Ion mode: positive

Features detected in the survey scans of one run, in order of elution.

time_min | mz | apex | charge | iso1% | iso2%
6.18 | 1123.140 | 1.1e1 | - | - | -
6.19 | 236.941 | 1.2e1 | - | - | -
6.22 | 112.959 | 1.6e1 | - | - | -
6.22 | 115.965 | 2.1e1 | - | - | -
6.22 | 342.314 | 1.7e1 | - | - | -
6.23 | 111.983 | 2.3e1 | - | - | -
6.27 | 186.959 | 4.1e1 | - | - | -
6.28 | 689.215 | 3.1e1 | - | - | -
6.28 | 509.146 | 1.2e1 | - | - | -
6.28 | 130.009 | 8.2e0 | - | - | -
6.29 | 169.976 | 1.4e1 | - | - | -
6.30 | 114.972 | 8.1e0 | - | - | -
6.31 | 430.128 | 5.0e1 | - | - | -
6.31 | 171.992 | 1.3e1 | - | - | -
6.31 | 139.964 | 7.6e0 | - | - | -
6.33 | 179.144 | 3.4e1 | - | - | -
6.33 | 182.981 | 2.6e1 | - | - | -
6.33 | 481.317 | 2.9e1 | - | - | -
6.33 | 463.297 | 9.1e0 | - | - | -
6.34 | 301.254 | 2.7e1 | - | - | -
6.34 | 113.015 | 9.1e0 | - | - | -
6.35 | 114.968 | 1.3e1 | - | - | -
6.38 | 169.978 | 2.4e1 | - | - | -
6.38 | 130.006 | 1.1e1 | - | - | -
6.38 | 184.991 | 1.1e1 | - | - | -
6.42 | 547.295 | 2.5e1 | - | - | -
6.42 | 114.974 | 1.3e1 | - | - | -
6.42 | 140.992 | 1.1e1 | - | - | -
6.43 | 195.144 | 1.0e1 | - | - | -
6.44 | 110.018 | 2.6e1 | - | - | -
6.44 | 182.983 | 2.5e1 | - | - | -
6.44 | 142.962 | 1.0e1 | - | - | -
6.45 | 112.958 | 8.9e0 | - | - | -
6.46 | 186.956 | 4.7e1 | - | - | -
6.47 | 730.212 | 1.8e1 | - | - | -
6.47 | 143.958 | 1.3e1 | - | - | -
6.48 | 114.970 | 1.8e1 | - | - | -
6.48 | 405.119 | 1.5e1 | - | - | -
6.49 | 102.091 | 2.6e1 | - | - | -
6.49 | 419.094 | 2.4e1 | - | - | -
6.49 | 158.004 | 1.4e1 | - | - | -
6.51 | 110.020 | 2.6e1 | - | - | -
6.51 | 185.983 | 1.4e1 | - | - | -
6.52 | 186.959 | 5.2e1 | - | - | -
6.52 | 156.967 | 9.1e0 | - | - | -
6.53 | 154.998 | 3.1e1 | - | - | -
6.53 | 112.960 | 1.2e1 | - | - | -
6.53 | 140.998 | 9.1e0 | - | - | -
6.54 | 111.981 | 2.9e1 | - | - | -
6.54 | 115.967 | 2.6e1 | - | - | -
6.55 | 171.983 | 1.2e1 | - | - | -
6.55 | 111.519 | 1.2e1 | - | - | -
6.59 | 100.508 | 1.9e1 | - | - | -
6.60 | 186.958 | 4.8e1 | - | - | -
6.61 | 102.093 | 2.8e1 | - | - | -
6.61 | 201.007 | 2.3e1 | - | - | -
6.61 | 143.962 | 1.6e1 | - | - | -
6.62 | 184.978 | 1.2e1 | - | - | -
6.63 | 139.987 | 1.9e1 | - | - | -
6.63 | 114.971 | 1.4e1 | - | - | -
6.64 | 156.971 | 1.0e1 | - | - | -
6.65 | 159.962 | 1.4e1 | - | - | -
6.66 | 158.002 | 1.4e1 | - | - | -
6.68 | 182.983 | 2.7e1 | - | - | -
6.72 | 100.507 | 2.1e1 | - | - | -
6.73 | 157.999 | 1.3e1 | - | - | -
6.74 | 139.023 | 9.7e0 | - | - | -
6.76 | 102.013 | 8.1e0 | - | - | -
6.77 | 114.969 | 1.2e1 | - | - | -
6.78 | 140.995 | 9.1e0 | - | - | -
6.79 | 111.982 | 2.4e1 | - | - | -
6.79 | 241.891 | 1.3e1 | - | - | -
6.80 | 112.961 | 1.4e1 | - | - | -
6.82 | 115.963 | 2.6e1 | - | - | -
6.82 | 112.519 | 8.1e0 | - | - | -
6.83 | 199.981 | 9.1e0 | - | - | -
6.84 | 111.978 | 2.2e1 | - | - | -
6.85 | 186.956 | 4.7e1 | - | - | -
6.87 | 139.987 | 1.5e1 | - | - | -
6.89 | 102.089 | 2.6e1 | - | - | -
6.90 | 110.018 | 2.9e1 | - | - | -
6.90 | 156.966 | 1.5e1 | - | - | -
6.90 | 149.953 | 1.0e1 | - | - | -
6.91 | 112.954 | 1.2e1 | - | - | -
6.94 | 114.968 | 1.6e1 | - | - | -
6.96 | 201.006 | 2.2e1 | - | - | -
6.96 | 169.980 | 1.9e1 | - | - | -
6.96 | 241.881 | 1.4e1 | - | - | -
6.96 | 117.959 | 1.0e1 | - | - | -
6.97 | 291.192 | 9.3e0 | - | - | -
6.98 | 557.162 | 1.5e1 | - | - | -
6.98 | 185.984 | 9.1e0 | - | - | -
6.99 | 169.976 | 2.1e1 | - | - | -
7.00 | 599.304 | 4.3e1 | - | - | -
7.00 | 315.228 | 8.1e0 | - | - | -
7.01 | 497.142 | 4.1e1 | - | - | -
7.02 | 186.956 | 4.4e1 | - | - | -
7.03 | 149.955 | 1.1e1 | - | - | -
7.05 | 145.934 | 2.1e1 | - | - | -
7.06 | 111.986 | 2.7e1 | - | - | -
7.07 | 114.972 | 1.2e1 | - | - | -
7.08 | 258.889 | 1.0e1 | - | - | -
7.09 | 112.961 | 1.3e1 | - | - | -
7.09 | 145.939 | 1.6e1 | - | - | -
7.09 | 111.518 | 1.3e1 | - | - | -
7.10 | 154.998 | 2.9e1 | - | - | -
7.10 | 182.989 | 2.7e1 | - | - | -
7.11 | 111.982 | 1.9e1 | - | - | -
7.13 | 1091.493 | 2.2e1 | - | - | -
7.13 | 135.118 | 1.9e1 | - | - | -
7.13 | 325.095 | 1.4e1 | - | - | -
7.14 | 360.271 | 3.8e1 | - | - | -
7.14 | 346.254 | 3.2e1 | - | - | -
7.14 | 159.117 | 3.1e1 | - | - | -
7.14 | 239.181 | 1.7e1 | - | - | -
7.14 | 381.155 | 9.1e0 | - | - | -
7.15 | 159.120 | 4.6e1 | - | - | -
7.15 | 177.127 | 3.6e1 | - | - | -
7.15 | 384.147 | 3.0e1 | - | - | -
7.15 | 311.223 | 2.8e1 | - | - | -
7.15 | 133.102 | 2.6e1 | - | - | -
7.15 | 621.435 | 1.6e1 | - | - | -
7.15 | 775.277 | 1.4e1 | - | - | -
7.15 | 708.375 | 2.3e1 | - | - | -
7.15 | 681.415 | 2.3e1 | - | - | -
7.15 | 487.342 | 1.7e1 | - | - | -
7.15 | 119.087 | 8.1e0 | - | - | -
7.16 | 307.089 | 4.6e1 | 1 | 24 | -
7.16 | 374.287 | 3.6e1 | - | - | -
7.16 | 213.152 | 3.3e1 | - | - | -
7.16 | 156.968 | 8.1e0 | - | - | -
7.17 | 557.164 | 2.2e1 | - | - | -
7.17 | 295.211 | 1.6e1 | - | - | -
7.17 | 107.086 | 1.2e1 | - | - | -
7.18 | 149.130 | 5.2e1 | - | - | -
7.18 | 352.223 | 5.0e1 | - | - | -
7.18 | 257.191 | 3.9e1 | - | - | -
7.18 | 505.348 | 2.4e1 | - | - | -
7.19 | 171.110 | 1.8e1 | - | - | -
7.20 | 365.140 | 5.3e1 | - | - | -
7.20 | 384.156 | 2.2e1 | - | - | -
7.20 | 675.224 | 1.0e1 | - | - | -
7.20 | 661.277 | 2.6e1 | - | - | -
7.23 | 201.011 | 1.8e1 | - | - | -
7.24 | 315.224 | 9.1e0 | - | - | -
7.24 | 137.981 | 8.1e0 | - | - | -
7.26 | 102.092 | 2.5e1 | - | - | -
7.26 | 171.992 | 1.6e1 | - | - | -
7.26 | 675.257 | 1.4e1 | - | - | -
7.27 | 201.007 | 2.0e1 | - | - | -
7.28 | 110.019 | 2.7e1 | - | - | -
7.30 | 139.993 | 2.1e1 | - | - | -
7.32 | 113.018 | 1.1e1 | - | - | -
7.34 | 142.963 | 1.5e1 | - | - | -
7.34 | 140.996 | 1.0e1 | - | - | -
7.35 | 112.961 | 2.0e1 | - | - | -
7.36 | 112.016 | 5.1e1 | - | - | -
7.37 | 201.005 | 1.9e1 | - | - | -
7.37 | 145.932 | 1.4e1 | - | - | -
7.37 | 139.017 | 7.9e0 | - | - | -
7.38 | 473.133 | 1.4e1 | - | - | -
7.40 | 171.989 | 2.1e1 | - | - | -
7.40 | 100.512 | 2.1e1 | - | - | -
7.41 | 154.996 | 3.2e1 | - | - | -
7.41 | 102.093 | 2.1e1 | - | - | -
7.41 | 114.970 | 1.3e1 | - | - | -
7.41 | 111.519 | 1.2e1 | - | - | -
7.42 | 100.008 | 7.8e0 | - | - | -
7.42 | 112.518 | 9.1e0 | - | - | -
7.43 | 117.931 | 8.1e0 | - | - | -
7.44 | 432.101 | 1.2e1 | - | - | -
7.44 | 117.958 | 9.1e0 | - | - | -
7.45 | 186.958 | 4.9e1 | - | - | -
7.45 | 169.978 | 2.8e1 | - | - | -
7.45 | 111.985 | 2.4e1 | - | - | -
7.46 | 129.956 | 8.1e0 | - | - | -
7.47 | 182.984 | 2.9e1 | - | - | -
7.47 | 201.006 | 2.1e1 | - | - | -
7.49 | 156.969 | 1.9e1 | - | - | -
7.49 | 241.889 | 1.8e1 | - | - | -
7.49 | 145.927 | 1.6e1 | - | - | -
7.49 | 171.995 | 1.3e1 | - | - | -
7.50 | 186.955 | 4.5e1 | - | - | -
7.50 | 323.085 | 2.8e1 | - | - | -
7.50 | 123.116 | 1.0e1 | - | - | -
7.51 | 143.962 | 1.5e1 | - | - | -
7.53 | 113.015 | 8.1e0 | - | - | -
7.53 | 154.992 | 2.7e1 | - | - | -
7.53 | 325.100 | 1.0e1 | - | - | -
7.54 | 158.005 | 1.0e1 | - | - | -
7.54 | 161.137 | 8.1e0 | - | - | -
7.55 | 159.119 | 3.6e1 | - | - | -
7.55 | 683.475 | 2.6e1 | - | - | -
7.55 | 369.211 | 2.0e1 | - | - | -
7.55 | 184.983 | 1.4e1 | - | - | -
7.56 | 213.147 | 3.8e1 | - | - | -
7.56 | 348.276 | 3.2e1 | - | - | -
7.56 | 507.369 | 2.5e1 | - | - | -
7.56 | 259.211 | 2.0e1 | - | - | -
7.56 | 712.403 | 1.5e1 | - | - | -
